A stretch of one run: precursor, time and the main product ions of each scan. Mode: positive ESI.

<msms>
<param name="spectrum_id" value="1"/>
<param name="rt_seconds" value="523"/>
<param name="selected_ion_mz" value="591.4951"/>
<mz_values>116.1177 117.0863 160.9196 165.0083 173.1550 203.0082 233.1761 412.3249 511.4436 534.7601 544.0736 545.8047 579.8905 580.4088 582.9573 583.4459 583.9460 587.8934 588.0851 588.4078 588.9064 589.4394</mz_values>
<intensity_values>53.7 40.7 48.1 37.0 83.4 38.9 40.7 37.0 42.6 38.9 44.4 37.0 68.5 77.8 61.1 100.0 37.0 37.0 64.8 77.8 62.9 64.8</intensity_values>
</msms>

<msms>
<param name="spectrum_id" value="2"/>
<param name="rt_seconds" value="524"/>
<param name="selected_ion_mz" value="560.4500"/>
<mz_values>108.0863 115.1108 117.0893 173.1528 174.1544 175.1325 176.1337 203.1636 204.1572 231.1646 231.1941 232.1864 233.1725 277.9240 289.2398 291.2187 337.1096 349.2561 349.7572 350.2640 408.3151 557.3956</mz_values>
<intensity_values>11.7 36.7 26.2 100.0 24.6 31.7 22.5 9.6 10.0 10.4 49.2 11.7 32.9 9.6 21.7 20.8 15.4 20.4 10.4 15.0 10.8 14.6</intensity_values>
</msms>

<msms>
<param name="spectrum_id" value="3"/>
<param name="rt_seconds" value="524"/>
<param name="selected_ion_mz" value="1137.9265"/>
<mz_values>107.9665 117.0881 155.0153 191.1532 231.1767 307.1453 319.9059 348.2809 356.9232 824.1379 930.6733</mz_values>
<intensity_values>87.5 100.0 79.1 79.1 83.3 79.1 79.1 79.1 83.3 79.1 75.0</intensity_values>
</msms>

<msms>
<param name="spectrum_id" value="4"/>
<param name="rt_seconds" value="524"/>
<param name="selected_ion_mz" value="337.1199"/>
<mz_values>276.2296 300.7469 319.1986</mz_values>
<intensity_values>84.0 100.0 88.0</intensity_values>
</msms>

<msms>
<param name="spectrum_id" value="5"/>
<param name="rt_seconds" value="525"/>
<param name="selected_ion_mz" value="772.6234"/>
<mz_values>98.1008 115.1113 117.0912 173.1540 175.1319 231.1945 232.1798 269.7172 272.1890 289.2379 299.2385 347.2781 356.7815 359.7495 385.8098 414.8235 425.3242 465.3441 510.9131 563.3899 678.5580 770.6700</mz_values>
<intensity_values>32.4 83.1 64.8 100.0 49.3 76.1 31.0 31.0 33.8 43.7 35.2 47.9 78.9 39.4 33.8 69.0 33.8 62.0 33.8 36.6 32.4 36.6</intensity_values>
</msms>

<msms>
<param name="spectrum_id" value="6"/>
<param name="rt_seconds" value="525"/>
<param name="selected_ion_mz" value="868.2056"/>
<mz_values>101.0948 115.1129 117.0890 166.1185 173.1554 174.1493 175.1290 214.1480 233.1724 243.1781 261.7048 291.2109 338.3897 387.2742 392.7961 422.3363 437.4228 733.5072 794.2269 860.2132 864.6420 865.6951</mz_values>
<intensity_values>26.0 42.5 27.4 34.2 100.0 30.1 46.6 27.4 46.6 26.0 32.9 41.1 27.4 27.4 31.5 28.8 34.2 28.8 32.9 28.8 35.6 27.4</intensity_values>
</msms>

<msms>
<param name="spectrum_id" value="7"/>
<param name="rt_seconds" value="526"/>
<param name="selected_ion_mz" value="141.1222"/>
<mz_values>98.0704 112.0856 121.0383</mz_values>
<intensity_values>19.1 100.0 21.4</intensity_values>
</msms>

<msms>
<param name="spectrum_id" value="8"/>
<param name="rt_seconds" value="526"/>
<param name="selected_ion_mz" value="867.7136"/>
<mz_values>115.1115 116.1137 117.0903 173.1537 175.1324 175.1686 199.1626 226.9518 232.1792 233.1720 249.2079 289.2440 291.2129 331.2339 363.8941 619.4452 623.3952 783.0786 786.0225 787.7681 792.5576 834.0923</mz_values>
<intensity_values>100.0 24.5 33.3 52.9 50.0 27.5 21.6 19.6 23.5 30.4 22.5 20.6 35.3 24.5 21.6 22.5 20.6 26.5 20.6 20.6 24.5 21.6</intensity_values>
</msms>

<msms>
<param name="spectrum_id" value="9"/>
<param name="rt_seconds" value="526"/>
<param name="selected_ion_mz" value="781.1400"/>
<mz_values>115.1110 116.1139 117.0909 173.1525 175.1334 176.1371 197.1643 231.1951 233.1761 234.1779 289.2317 291.2152 474.8876 481.3694 584.6426 601.4214 712.5640 737.4828 772.0826 772.5637 774.5488 778.4157</mz_values>
<intensity_values>75.2 15.4 82.3 100.0 27.5 11.3 11.7 33.8 38.0 10.1 18.4 14.7 12.0 12.4 11.3 13.9 11.3 13.5 22.2 14.7 14.7 10.5</intensity_values>
</msms>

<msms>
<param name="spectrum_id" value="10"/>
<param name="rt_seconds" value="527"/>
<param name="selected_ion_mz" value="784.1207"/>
<mz_values>115.1103 117.0890 173.1529 231.1955 233.1727 772.0804 772.5779 780.5940 781.0953 781.5969 782.0977 782.5964</mz_values>
<intensity_values>9.1 9.0 19.1 5.4 4.8 4.9 4.4 59.2 100.0 63.0 17.3 8.8</intensity_values>
</msms>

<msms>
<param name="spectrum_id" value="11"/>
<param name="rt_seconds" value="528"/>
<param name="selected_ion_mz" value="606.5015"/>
<mz_values>115.1098 117.0908 118.0950 159.1465 173.1530 175.1303 208.9201 231.1952 233.1717 243.1720 270.2199 272.1948 299.2454 300.7296 327.7588 405.3206 447.2911 587.6033 597.9559 598.4576 598.8959 598.9581</mz_values>
<intensity_values>36.1 20.6 13.3 13.3 37.2 20.6 14.4 41.1 17.8 14.4 16.1 13.9 14.4 14.4 13.9 18.3 14.4 13.9 100.0 45.5 15.0 35.5</intensity_values>
</msms>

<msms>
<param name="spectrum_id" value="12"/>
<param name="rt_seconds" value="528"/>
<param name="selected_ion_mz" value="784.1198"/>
<mz_values>115.1120 116.1161 117.0893 173.1537 174.1579 175.1327 185.1293 231.1953 429.2855 772.0764 780.5928 781.0961 781.5957 782.0972 782.5976</mz_values>
<intensity_values>10.1 4.5 8.0 18.3 4.7 6.4 5.6 10.2 4.7 5.0 58.4 100.0 67.1 21.6 5.0</intensity_values>
</msms>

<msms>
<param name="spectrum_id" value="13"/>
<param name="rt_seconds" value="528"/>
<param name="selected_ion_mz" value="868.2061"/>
<mz_values>101.1009 115.0746 115.1117 117.0909 146.1263 159.1382 173.1552 174.1546 175.1310 231.1931 233.1714 234.1790 291.2072 331.2631 369.2625 754.8838 786.0497 795.5500 851.5818 859.1564 859.6537 864.2007</mz_values>
<intensity_values>20.6 16.7 100.0 34.1 15.9 33.3 59.5 30.2 21.4 40.5 40.5 18.3 17.5 19.1 20.6 23.0 32.5 28.6 17.5 18.3 17.5 16.7</intensity_values>
</msms>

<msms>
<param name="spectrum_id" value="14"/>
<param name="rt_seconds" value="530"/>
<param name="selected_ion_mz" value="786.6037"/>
<mz_values>115.1112 174.1587 448.3051 782.1152 783.0740 783.4902 783.5737 784.0746 784.5761 785.0809</mz_values>
<intensity_values>5.6 6.4 4.6 4.2 71.2 4.5 100.0 89.7 18.7 9.4</intensity_values>
</msms>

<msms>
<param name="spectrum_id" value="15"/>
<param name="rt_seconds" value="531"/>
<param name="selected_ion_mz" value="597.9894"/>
<mz_values>101.0936 115.1108 173.1535 175.1350 214.1563 231.1960 232.1999 233.1741 234.1785 243.1757 251.1846 269.7190 270.2243 272.1989 289.2379 291.2153 298.7394 301.2154 327.7628 356.7807 414.8177 463.3634</mz_values>
<intensity_values>11.9 27.9 100.0 15.2 21.3 32.5 13.5 29.2 10.7 34.8 13.2 37.6 13.5 11.4 14.5 24.9 28.7 12.7 19.5 12.9 13.2 13.2</intensity_values>
</msms>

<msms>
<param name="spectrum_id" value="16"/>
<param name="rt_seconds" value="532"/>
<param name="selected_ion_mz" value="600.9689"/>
<mz_values>101.0969 115.1113 117.0913 173.1529 174.1568 185.1342 231.1964 232.2004 233.1722 241.2027 243.1737 269.7183 272.6956 298.7381 301.2188 327.7576 328.2592 424.3371 597.9548 598.4528 598.9614 599.4593</mz_values>
<intensity_values>11.3 43.7 23.4 68.8 13.0 12.4 26.6 15.0 25.7 14.7 24.3 21.1 18.8 28.6 27.2 28.0 20.5 13.0 62.7 100.0 46.2 14.2</intensity_values>
</msms>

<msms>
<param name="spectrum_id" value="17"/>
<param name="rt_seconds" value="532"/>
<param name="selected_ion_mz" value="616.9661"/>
<mz_values>115.1144 117.0872 173.1584 176.1307 231.1938 232.1917 241.2013 251.1643 289.2535 309.2047 315.8651 350.8943 423.3507 567.8351 598.5120 608.4147 609.4175 611.9685 612.4677 613.4503 614.9220 614.9861</mz_values>
<intensity_values>47.6 47.6 88.1 52.4 47.6 52.4 50.0 59.5 54.8 92.8 57.2 57.2 47.6 50.0 52.4 88.1 50.0 100.0 83.3 64.3 57.2 52.4</intensity_values>
</msms>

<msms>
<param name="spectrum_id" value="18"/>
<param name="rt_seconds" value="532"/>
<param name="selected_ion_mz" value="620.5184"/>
<mz_values>115.1129 117.0910 173.1543 231.1933 233.1799 251.1610 280.1891 337.1037 379.2888 452.8545 529.1796 597.9558 598.4614 601.1069 608.4296 611.9656 612.4789 612.9654 616.9282 617.4314 617.9322 618.4322</mz_values>
<intensity_values>24.0 30.8 50.0 40.4 22.1 26.9 29.8 35.6 25.0 23.1 23.1 45.2 97.1 26.0 46.2 51.0 59.6 41.4 57.7 88.4 100.0 29.8</intensity_values>
</msms>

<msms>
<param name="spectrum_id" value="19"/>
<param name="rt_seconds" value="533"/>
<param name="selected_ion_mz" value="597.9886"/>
<mz_values>115.1118 117.0910 173.1535 174.1556 175.1319 185.1390 214.1569 231.1954 233.1744 243.1775 269.7193 272.1982 289.2401 298.7408 299.2381 301.2175 307.2498 327.7599 328.2669 356.7816 385.8074 405.3216</mz_values>
<intensity_values>37.9 28.1 100.0 18.5 17.4 14.3 22.1 37.0 34.1 12.9 47.1 17.2 17.4 39.1 20.3 18.1 15.2 17.9 14.5 15.6 14.7 15.0</intensity_values>
</msms>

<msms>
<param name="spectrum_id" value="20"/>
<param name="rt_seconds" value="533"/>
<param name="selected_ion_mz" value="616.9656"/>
<mz_values>115.1143 117.0890 118.0928 130.0954 217.1084 217.1875 231.1962 250.1978 251.0507 269.7323 385.8060 410.3452 429.2780 608.9242 609.2109 611.9692 612.4767 612.5229 612.9641 613.4242 613.4694 614.4385</mz_values>
<intensity_values>53.3 33.3 41.7 60.0 38.3 33.3 60.0 51.7 38.3 35.0 35.0 35.0 36.7 66.7 35.0 100.0 51.7 43.3 61.7 100.0 48.4 38.3</intensity_values>
</msms>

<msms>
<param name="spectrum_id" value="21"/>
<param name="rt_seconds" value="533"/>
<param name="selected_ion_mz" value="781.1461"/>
<mz_values>115.1107 117.0917 157.1199 173.1537 175.1335 231.1945 233.1739 234.1770 249.2040 289.2397 313.2017 365.1402 371.2396 425.3189 429.2800 430.2810 485.3412 603.4370 611.4188 717.5291 772.5844 779.5908</mz_values>
<intensity_values>53.6 36.8 13.8 100.0 37.7 25.5 31.4 17.6 13.8 18.0 13.4 19.2 14.6 16.7 15.5 15.9 13.0 16.7 15.1 15.5 19.2 14.2</intensity_values>
</msms>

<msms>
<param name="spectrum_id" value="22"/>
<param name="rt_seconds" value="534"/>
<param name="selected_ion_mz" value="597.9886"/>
<mz_values>115.1125 117.0897 173.1536 174.1586 175.1309 214.1546 231.1940 232.1970 233.1737 241.2012 243.1764 269.7201 270.2231 272.1967 289.2363 290.2429 298.7395 299.2431 301.7187 327.7626 328.2622 385.8031</mz_values>
<intensity_values>39.9 22.3 100.0 14.6 16.1 26.2 45.5 14.0 27.3 18.2 11.5 46.0 11.6 18.7 11.0 10.5 34.9 20.9 11.0 26.7 10.6 11.3</intensity_values>
</msms>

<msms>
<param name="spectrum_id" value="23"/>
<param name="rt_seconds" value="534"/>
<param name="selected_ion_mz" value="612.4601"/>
<mz_values>115.1103 173.1526 214.1554 272.1971 301.2178 600.4346 600.9368 601.4324 608.9465 609.4468 609.9507 610.4512 610.9524</mz_values>
<intensity_values>6.5 8.9 4.3 6.5 5.1 7.5 5.2 6.9 70.1 100.0 63.7 25.3 8.0</intensity_values>
</msms>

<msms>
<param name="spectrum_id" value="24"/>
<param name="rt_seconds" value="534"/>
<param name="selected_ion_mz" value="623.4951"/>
<mz_values>115.1108 117.0902 141.1181 173.1547 231.1917 272.1899 278.2355 303.8924 365.1373 589.9283 612.4741 613.4726 617.8101 619.4010 619.4578 619.9125 620.4820 620.9197 620.9838 621.4310 621.4861 621.9738</mz_values>
<intensity_values>14.5 8.6 9.4 21.5 19.2 9.0 9.0 9.4 8.6 10.2 22.7 12.5 9.0 9.4 9.0 13.7 78.2 13.7 100.0 14.1 84.8 17.6</intensity_values>
</msms>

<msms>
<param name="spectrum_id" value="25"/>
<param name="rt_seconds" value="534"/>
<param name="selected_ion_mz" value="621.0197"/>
<mz_values>102.1229 115.1110 173.1544 213.1192 227.1940 233.1815 281.1982 302.9089 328.2736 349.1792 356.7804 365.1255 435.2299 523.3141 598.4384 611.9741 612.4722 616.9590 617.4322 617.9431 618.4356 619.4139</mz_values>
<intensity_values>26.7 36.7 66.7 23.3 26.7 22.2 27.8 24.4 24.4 26.7 22.2 22.2 27.8 22.2 25.6 50.0 53.3 24.4 50.0 60.0 53.3 100.0</intensity_values>
</msms>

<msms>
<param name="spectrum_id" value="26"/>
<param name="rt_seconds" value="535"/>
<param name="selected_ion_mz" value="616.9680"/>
<mz_values>115.1128 117.0944 173.1558 184.8856 192.9519 243.1716 265.9607 291.2126 338.0930 365.1388 396.7695 464.3704 478.8729 493.3422 572.9142 608.4245 608.9239 611.4053 611.9724 612.4557 612.9510 613.9741</mz_values>
<intensity_values>52.6 52.6 100.0 63.1 60.5 52.6 55.3 57.9 52.6 57.9 60.5 52.6 52.6 55.3 55.3 73.7 86.8 55.3 97.4 55.3 68.4 57.9</intensity_values>
</msms>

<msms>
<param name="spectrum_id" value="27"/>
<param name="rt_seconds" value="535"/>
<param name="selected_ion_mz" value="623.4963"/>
<mz_values>107.9657 115.1107 116.1175 117.0879 249.2045 347.2791 348.2839 419.8959 537.8947 611.9601 612.4676 613.4695 613.6343 618.1341 619.3938 619.9594 620.3406 620.4799 620.9089 620.9840 621.4859 621.9791</mz_values>
<intensity_values>9.5 10.4 6.8 7.1 7.4 6.5 6.2 6.2 6.2 6.8 12.5 6.5 8.9 6.2 6.5 6.8 9.5 100.0 22.5 73.0 57.9 22.3</intensity_values>
</msms>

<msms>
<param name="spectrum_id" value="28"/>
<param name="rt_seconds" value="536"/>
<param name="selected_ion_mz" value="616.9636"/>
<mz_values>115.1126 116.0769 142.0974 205.1950 233.1757 280.1887 347.2348 367.2568 447.8772 449.9139 475.3381 477.3037 480.8024 495.8759 550.9206 579.7445 603.7704 608.4218 608.9255 612.4607 612.9157 613.4766</mz_values>
<intensity_values>72.7 72.7 66.7 81.8 63.6 66.7 60.6 87.9 100.0 66.7 69.7 60.6 60.6 60.6 66.7 66.7 63.6 93.9 66.7 97.0 72.7 66.7</intensity_values>
</msms>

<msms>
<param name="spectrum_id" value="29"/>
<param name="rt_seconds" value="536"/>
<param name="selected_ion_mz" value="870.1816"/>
<mz_values>115.1123 116.1156 117.0926 145.1184 173.1535 175.1326 181.1364 185.1313 231.1953 233.1764 314.2975 369.2658 371.2494 387.2751 407.3055 465.3401 861.6157 866.8492 867.6569 868.1549 868.5729 868.6614</mz_values>
<intensity_values>17.0 7.4 13.2 6.8 7.4 19.0 10.3 7.1 7.1 14.1 7.1 11.3 8.4 7.1 8.7 6.8 7.7 8.0 100.0 81.0 7.4 76.8</intensity_values>
</msms>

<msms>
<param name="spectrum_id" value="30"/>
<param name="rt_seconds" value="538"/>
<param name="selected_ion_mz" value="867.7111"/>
<mz_values>115.1108 117.0912 118.0948 119.0951 159.1361 173.1526 173.2137 174.1544 175.1286 189.1570 193.1454 231.1952 233.1770 311.2351 339.1725 405.3232 427.3117 532.8624 769.5989 818.5986 845.2918 847.6055</mz_values>
<intensity_values>83.4 44.1 23.8 31.0 23.8 100.0 26.2 25.0 27.4 27.4 27.4 83.4 42.9 31.0 25.0 26.2 48.8 26.2 26.2 25.0 25.0 26.2</intensity_values>
</msms>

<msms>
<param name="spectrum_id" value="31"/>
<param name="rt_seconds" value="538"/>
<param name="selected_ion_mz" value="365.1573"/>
<mz_values>142.0951 243.0972 285.2868 308.1038 363.2197</mz_values>
<intensity_values>100.0 80.9 90.4 90.4 80.9</intensity_values>
</msms>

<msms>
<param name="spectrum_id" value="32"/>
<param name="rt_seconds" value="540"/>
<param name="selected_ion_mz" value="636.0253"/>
<mz_values>115.1112 117.0895 173.1529 214.1555 231.1953 232.1844 233.1730 261.2195 262.2070 269.7193 289.2331 302.2140 349.2908 356.7837 359.2521 417.7850 472.8757 481.8979 626.9747 627.4800 627.9760 629.9506</mz_values>
<intensity_values>23.7 24.4 68.1 17.5 18.1 15.6 15.0 15.0 16.2 15.0 29.4 15.6 17.5 15.0 13.8 14.4 13.8 13.8 100.0 46.2 21.9 15.6</intensity_values>
</msms>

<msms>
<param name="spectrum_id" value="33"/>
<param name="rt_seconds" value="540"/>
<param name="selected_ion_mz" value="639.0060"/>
<mz_values>115.1103 116.1163 173.1518 231.1962 233.1813 269.7226 278.7267 289.2411 337.2753 369.2579 598.4484 626.9829 627.4776 627.9914 629.4523 629.9448 635.4899 635.8677 635.9963 636.4941 636.9891 637.4248</mz_values>
<intensity_values>16.9 15.4 24.5 12.9 8.5 7.5 8.8 8.8 8.1 8.5 10.3 18.2 15.4 10.7 15.4 11.6 52.3 8.8 100.0 71.1 16.9 8.1</intensity_values>
</msms>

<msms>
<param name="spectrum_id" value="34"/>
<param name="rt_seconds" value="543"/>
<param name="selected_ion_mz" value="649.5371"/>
<mz_values>115.0766 115.1114 159.1389 175.0950 205.0898 251.1859 269.7124 281.1781 311.9335 337.1075 472.7800 474.3462 481.7927 483.0590 571.4214 627.4573 640.9905 641.5110 645.7968 645.9649 646.4572 646.9550</mz_values>
<intensity_values>26.7 56.0 25.3 33.3 29.3 34.7 33.3 25.3 28.0 100.0 29.3 28.0 25.3 30.7 28.0 28.0 78.7 29.3 32.0 70.7 80.0 49.3</intensity_values>
</msms>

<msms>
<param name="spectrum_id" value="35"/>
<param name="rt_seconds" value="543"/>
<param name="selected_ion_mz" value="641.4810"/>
<mz_values>115.1117 173.1543 185.1340 243.1740 301.2172 629.9601 630.4567 637.9678 638.4709 638.9717 639.4710 639.9681</mz_values>
<intensity_values>4.9 9.3 4.2 4.2 4.8 7.5 4.5 70.4 100.0 44.0 13.4 6.0</intensity_values>
</msms>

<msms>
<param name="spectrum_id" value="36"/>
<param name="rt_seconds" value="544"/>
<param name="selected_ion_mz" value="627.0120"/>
<mz_values>115.1115 116.1147 117.0920 173.1522 174.1556 231.1965 232.1976 233.1751 234.1813 249.2067 269.7199 270.2183 272.2010 289.2391 298.7386 299.2422 309.2235 327.7594 347.2802 356.7802 359.2578 531.4182</mz_values>
<intensity_values>29.1 16.9 13.8 100.0 17.5 56.6 18.1 32.8 12.8 13.4 30.6 13.1 13.4 19.1 47.2 27.8 15.0 18.1 21.9 13.1 12.5 14.1</intensity_values>
</msms>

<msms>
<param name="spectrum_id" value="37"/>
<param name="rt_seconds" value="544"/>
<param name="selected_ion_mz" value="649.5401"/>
<mz_values>97.1011 115.1109 133.0899 173.1541 226.9550 337.1059 342.2775 397.2891 442.3682 465.3313 504.6857 627.9559 630.6403 637.4498 639.4670 640.9954 641.5014 645.9590 646.4596 646.9568 647.1975 647.4638</mz_values>
<intensity_values>33.3 58.7 32.0 32.0 36.0 82.7 34.7 29.3 30.7 29.3 30.7 29.3 34.7 45.3 33.3 96.0 64.0 73.3 100.0 32.0 33.3 57.3</intensity_values>
</msms>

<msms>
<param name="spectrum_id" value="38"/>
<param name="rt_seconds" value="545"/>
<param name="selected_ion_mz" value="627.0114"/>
<mz_values>115.1114 173.1534 174.1564 175.1321 214.1559 231.1956 233.1743 243.1742 269.7197 270.2184 272.1988 289.2373 298.7401 299.2409 301.2153 301.7149 327.7598 356.7772 385.8013 405.3178 463.3703 625.1324</mz_values>
<intensity_values>58.1 100.0 18.0 16.7 17.6 52.5 39.5 26.2 47.1 27.3 34.0 16.3 49.0 20.0 13.4 12.6 16.3 15.0 13.9 13.2 13.0 12.8</intensity_values>
</msms>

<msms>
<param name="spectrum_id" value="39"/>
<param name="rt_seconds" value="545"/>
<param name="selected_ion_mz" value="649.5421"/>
<mz_values>107.9643 115.1123 117.0915 173.1540 173.9839 184.8938 222.9026 322.9066 327.7549 337.1095 338.1103 341.7845 376.8413 545.4187 637.4474 640.9957 641.9906 642.5168 645.9536 646.4557 646.9551 647.4559</mz_values>
<intensity_values>16.4 32.1 23.9 16.4 17.2 16.4 14.9 16.4 16.4 36.6 23.9 15.7 15.7 16.4 33.6 47.0 26.9 16.4 38.1 100.0 91.8 54.5</intensity_values>
</msms>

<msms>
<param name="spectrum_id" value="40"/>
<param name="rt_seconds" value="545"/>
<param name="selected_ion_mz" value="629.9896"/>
<mz_values>115.1117 117.0903 173.1529 175.1358 214.1524 231.1959 232.1974 233.1745 241.1993 243.1749 269.7194 272.1979 289.2379 298.7397 299.2410 309.2264 327.7645 330.2392 626.9752 627.4776 627.9806 628.4813</mz_values>
<intensity_values>25.7 14.9 46.0 14.9 14.1 24.5 12.2 24.7 14.3 28.9 19.9 11.8 20.7 25.1 13.7 15.1 13.7 15.9 100.0 76.1 32.7 14.5</intensity_values>
</msms>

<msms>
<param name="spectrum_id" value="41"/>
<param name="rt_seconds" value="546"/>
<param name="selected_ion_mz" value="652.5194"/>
<mz_values>115.1107 173.1536 231.1945 337.1008 522.8043 626.9760 640.9894 641.4875 648.9349 649.4417 649.5024 649.9506 650.0031 650.1744 650.5080 651.0080</mz_values>
<intensity_values>4.7 7.9 9.6 11.5 4.1 7.3 5.2 6.0 10.1 5.2 81.5 7.8 100.0 4.4 38.9 18.4</intensity_values>
</msms>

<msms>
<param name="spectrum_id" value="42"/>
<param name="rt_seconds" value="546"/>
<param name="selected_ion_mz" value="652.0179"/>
<mz_values>115.1099 173.1505 175.1325 192.9410 231.1967 337.1017 338.1078 626.9720 641.4833 642.0064 648.4307 648.9228 649.4404 649.5047 650.0031 650.4469 650.5083</mz_values>
<intensity_values>9.0 4.0 5.4 4.5 6.1 19.6 5.7 5.3 5.6 6.4 5.9 5.4 5.6 100.0 91.5 4.2 41.1</intensity_values>
</msms>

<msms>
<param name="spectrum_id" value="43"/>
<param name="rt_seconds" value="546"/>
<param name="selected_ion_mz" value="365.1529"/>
<mz_values>158.9616 175.9509 215.0535 227.9862 243.1024 244.0995 303.3102</mz_values>
<intensity_values>62.1 86.2 100.0 69.0 69.0 72.4 79.3</intensity_values>
</msms>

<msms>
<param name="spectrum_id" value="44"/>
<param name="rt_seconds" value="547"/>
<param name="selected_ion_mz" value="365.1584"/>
<mz_values>158.9635 226.9520 363.2348</mz_values>
<intensity_values>84.6 100.0 80.8</intensity_values>
</msms>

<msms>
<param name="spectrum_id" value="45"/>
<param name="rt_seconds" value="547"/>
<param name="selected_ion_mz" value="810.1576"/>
<mz_values>107.9690 115.0768 115.1118 117.0895 118.0906 159.1365 173.1533 175.1305 232.1844 264.0452 285.1696 289.2431 312.2183 355.1938 441.2943 465.3394 640.4471 640.9439 641.4496 676.5192 775.4794 808.5471</mz_values>
<intensity_values>29.6 31.0 66.2 67.6 29.6 29.6 100.0 40.8 36.6 32.4 29.6 54.9 31.0 29.6 29.6 31.0 53.5 56.4 32.4 31.0 31.0 35.2</intensity_values>
</msms>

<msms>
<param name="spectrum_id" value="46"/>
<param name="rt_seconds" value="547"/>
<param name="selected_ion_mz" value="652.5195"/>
<mz_values>115.1124 159.1415 173.1529 203.1584 270.2190 273.2177 337.1053 338.1070 379.2694 405.3206 482.3693 640.9901 641.4944 641.9874 648.9377 649.3592 649.4385 649.5065 649.7393 650.0082 650.5088 651.0043</mz_values>
<intensity_values>10.8 4.6 5.8 4.6 4.6 4.6 7.9 6.2 4.6 4.4 4.6 6.9 9.4 6.9 12.9 4.6 6.7 100.0 5.2 82.7 41.0 21.6</intensity_values>
</msms>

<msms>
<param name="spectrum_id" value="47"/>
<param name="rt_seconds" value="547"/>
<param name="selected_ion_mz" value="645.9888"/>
<mz_values>115.1097 173.1545 225.1585 231.1918 255.0927 333.8191 336.2099 365.1357 366.3067 370.8029 478.0040 626.9800 637.4501 638.4452 640.9958 641.5027 641.9499 642.4478 642.6385 642.8048 642.9594 643.4810</mz_values>
<intensity_values>26.5 42.6 29.4 63.2 60.3 32.4 44.1 35.3 27.9 30.9 32.4 27.9 27.9 55.9 100.0 66.2 35.3 50.0 42.6 32.4 35.3 42.6</intensity_values>
</msms>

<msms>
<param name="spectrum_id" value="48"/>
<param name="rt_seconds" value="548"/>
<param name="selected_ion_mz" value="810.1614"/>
<mz_values>108.0884 115.1105 117.0894 173.1535 185.1294 189.1410 231.1982 233.1715 273.1949 301.9031 367.1598 447.2367 477.3221 494.6867 598.4536 640.4445 640.9401 649.4204 724.4010 802.0994 807.0956 808.5734</mz_values>
<intensity_values>36.3 42.8 80.5 100.0 32.5 33.7 55.8 49.3 29.9 29.9 31.2 28.6 32.5 36.3 40.2 40.2 28.6 28.6 28.6 40.2 29.9 29.9</intensity_values>
</msms>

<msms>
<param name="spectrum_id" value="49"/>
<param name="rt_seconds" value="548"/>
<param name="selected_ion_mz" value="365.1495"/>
<mz_values>133.0900 192.9414 278.1065 363.2085 363.2654</mz_values>
<intensity_values>100.0 86.4 90.9 90.9 100.0</intensity_values>
</msms>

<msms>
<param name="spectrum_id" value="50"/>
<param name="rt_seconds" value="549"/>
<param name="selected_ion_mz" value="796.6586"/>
<mz_values>115.1103 117.0924 129.9888 155.1118 173.1535 199.1319 207.1278 214.1683 225.1077 227.2003 228.2022 229.2039 231.1876 233.1730 343.8683 344.9716 370.1216 402.0228 604.5432 641.9472 766.0626 792.9051</mz_values>
<intensity_values>19.0 7.5 7.5 7.5 10.2 6.6 9.5 8.9 7.5 100.0 30.2 6.2 8.5 10.8 6.2 6.2 7.5 6.9 8.5 6.2 6.9 9.5</intensity_values>
</msms>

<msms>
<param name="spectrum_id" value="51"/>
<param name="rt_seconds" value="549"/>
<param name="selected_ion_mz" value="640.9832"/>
<mz_values>173.1543 214.1526 231.1970 243.1781 330.2413 629.4573 629.9565 637.9663 638.4689 638.9704 639.4729</mz_values>
<intensity_values>7.0 4.6 4.7 7.6 4.2 5.9 8.4 97.2 100.0 47.6 15.0</intensity_values>
</msms>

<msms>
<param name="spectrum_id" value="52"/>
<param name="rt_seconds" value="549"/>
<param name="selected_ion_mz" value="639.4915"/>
<mz_values>173.1542 627.4772 629.4552 635.9921 636.4911 636.9930 637.9692</mz_values>
<intensity_values>8.1 4.7 5.1 34.3 16.7 6.0 100.0</intensity_values>
</msms>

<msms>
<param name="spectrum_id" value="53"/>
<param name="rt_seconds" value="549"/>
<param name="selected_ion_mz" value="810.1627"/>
<mz_values>115.1104 117.0914 137.1084 163.0730 173.1531 175.1333 177.1425 231.1957 233.1788 282.2194 289.2329 309.8689 311.2184 371.2930 407.3037 424.3193 429.2778 682.9308 721.6578 786.5916 801.1042 808.0531</mz_values>
<intensity_values>92.3 76.9 24.0 21.1 100.0 31.7 22.1 34.6 37.5 21.1 22.1 21.1 21.1 22.1 30.8 25.0 43.3 27.9 25.0 22.1 26.0 22.1</intensity_values>
</msms>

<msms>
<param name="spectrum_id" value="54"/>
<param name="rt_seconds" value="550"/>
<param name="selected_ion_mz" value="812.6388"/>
<mz_values>115.1126 173.1524 175.1363 231.1951 233.1737 801.0920 809.6167 810.1152 810.6190 811.1144</mz_values>
<intensity_values>5.9 11.5 4.2 8.0 5.6 4.9 100.0 99.1 62.4 24.9</intensity_values>
</msms>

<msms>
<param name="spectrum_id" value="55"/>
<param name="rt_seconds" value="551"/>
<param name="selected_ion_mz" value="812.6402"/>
<mz_values>115.1113 117.0915 173.1528 809.6150 810.1159 810.6168 811.1198</mz_values>
<intensity_values>5.8 4.3 6.6 67.7 100.0 44.6 16.3</intensity_values>
</msms>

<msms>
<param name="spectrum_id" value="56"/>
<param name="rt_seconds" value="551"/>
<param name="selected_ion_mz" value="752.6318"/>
<mz_values>95.0878 105.0243 117.0902 123.1186 227.2002 227.2514 228.2047 229.2037 231.1885 243.1687 250.8993 253.1813 272.2029 291.2167 298.7535 315.9140 359.2661 367.2087 603.4091 640.4372 733.4389 750.9225</mz_values>
<intensity_values>6.1 7.4 8.7 6.1 100.0 8.4 17.4 10.9 7.1 8.0 9.3 6.4 6.1 12.9 6.8 7.1 7.4 7.7 6.4 7.7 6.8 6.4</intensity_values>
</msms>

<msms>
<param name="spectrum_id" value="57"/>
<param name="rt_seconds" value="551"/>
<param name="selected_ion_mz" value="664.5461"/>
<mz_values>108.0841 123.9384 129.9842 171.1320 173.1541 232.1811 233.1741 264.2646 325.3334 332.2441 337.0996 343.2158 365.1367 439.8875 504.8148 627.3079 655.9960 656.4960 657.0107 658.9691 661.4979 662.1628</mz_values>
<intensity_values>40.4 40.4 40.4 38.5 100.0 42.3 48.1 40.4 38.5 44.2 46.2 42.3 65.4 40.4 40.4 42.3 75.0 67.3 61.6 50.0 40.4 38.5</intensity_values>
</msms>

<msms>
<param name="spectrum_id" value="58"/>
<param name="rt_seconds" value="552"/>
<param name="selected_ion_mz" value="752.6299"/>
<mz_values>175.1319 227.2006 228.2039 261.2065 321.9001 324.3017</mz_values>
<intensity_values>4.5 100.0 18.4 4.1 4.5 5.1</intensity_values>
</msms>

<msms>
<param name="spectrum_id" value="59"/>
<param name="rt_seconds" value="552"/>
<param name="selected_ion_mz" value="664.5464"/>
<mz_values>115.1129 117.0918 173.1531 175.0319 231.1967 233.1746 239.9614 241.2079 269.7159 269.8644 299.2487 405.3102 441.3109 458.7968 606.3580 655.9982 656.4982 656.8380 656.9988 657.4801 658.4792 662.2399</mz_values>
<intensity_values>100.0 40.0 94.1 28.2 37.7 36.5 25.9 29.4 48.2 34.1 28.2 29.4 30.6 27.1 29.4 73.0 49.4 28.2 43.6 28.2 33.0 30.6</intensity_values>
</msms>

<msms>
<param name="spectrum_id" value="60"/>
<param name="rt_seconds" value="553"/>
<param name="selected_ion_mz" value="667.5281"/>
<mz_values>115.1118 117.0906 159.1364 173.1534 269.7247 272.2096 289.2329 337.2751 371.2431 417.3094 485.3386 655.9965 656.4987 657.0107 658.4827 659.9856 663.8563 664.5082 665.0115 665.5121 665.9134 666.0190</mz_values>
<intensity_values>9.0 21.7 10.4 30.9 6.4 9.4 9.2 6.6 8.3 6.1 6.6 11.1 18.2 17.5 11.8 7.5 7.8 100.0 84.2 47.4 6.4 20.3</intensity_values>
</msms>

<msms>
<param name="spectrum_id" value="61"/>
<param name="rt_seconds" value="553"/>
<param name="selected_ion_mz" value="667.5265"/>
<mz_values>115.1120 117.0909 173.1525 174.1575 231.1954 233.1739 269.7224 289.2356 463.3775 655.9939 656.4991 656.9938 657.5021 658.4746 658.9799 664.5104 664.6185 665.0131 665.4127 665.5121 666.0184</mz_values>
<intensity_values>7.3 12.3 15.2 6.1 7.1 6.6 7.7 4.2 4.9 16.5 12.5 6.0 5.5 6.7 4.5 94.2 4.0 100.0 5.0 63.8 25.2</intensity_values>
</msms>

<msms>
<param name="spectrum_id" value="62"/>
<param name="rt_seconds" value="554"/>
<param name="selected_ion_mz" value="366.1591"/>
<mz_values>105.0345 158.9659 243.0979 244.0998</mz_values>
<intensity_values>100.0 95.2 100.0 95.2</intensity_values>
</msms>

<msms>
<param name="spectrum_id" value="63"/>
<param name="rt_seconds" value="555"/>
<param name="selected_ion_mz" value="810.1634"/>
<mz_values>113.0976 115.1109 117.0891 173.1532 174.1574 175.1329 185.1374 231.1947 233.1728 233.2034 269.7183 369.2650 371.2469 407.3033 429.2815 540.3997 793.0789 801.1071 801.6014 802.1050 808.6221</mz_values>
<intensity_values>8.1 51.3 38.0 100.0 11.5 24.8 10.1 29.1 21.0 11.8 8.4 10.4 10.1 7.8 10.4 8.1 7.8 8.4 10.7 8.4 14.7</intensity_values>
</msms>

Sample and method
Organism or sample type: Homo sapiens
Acquired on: maXis
Material: skin swab
Dataset: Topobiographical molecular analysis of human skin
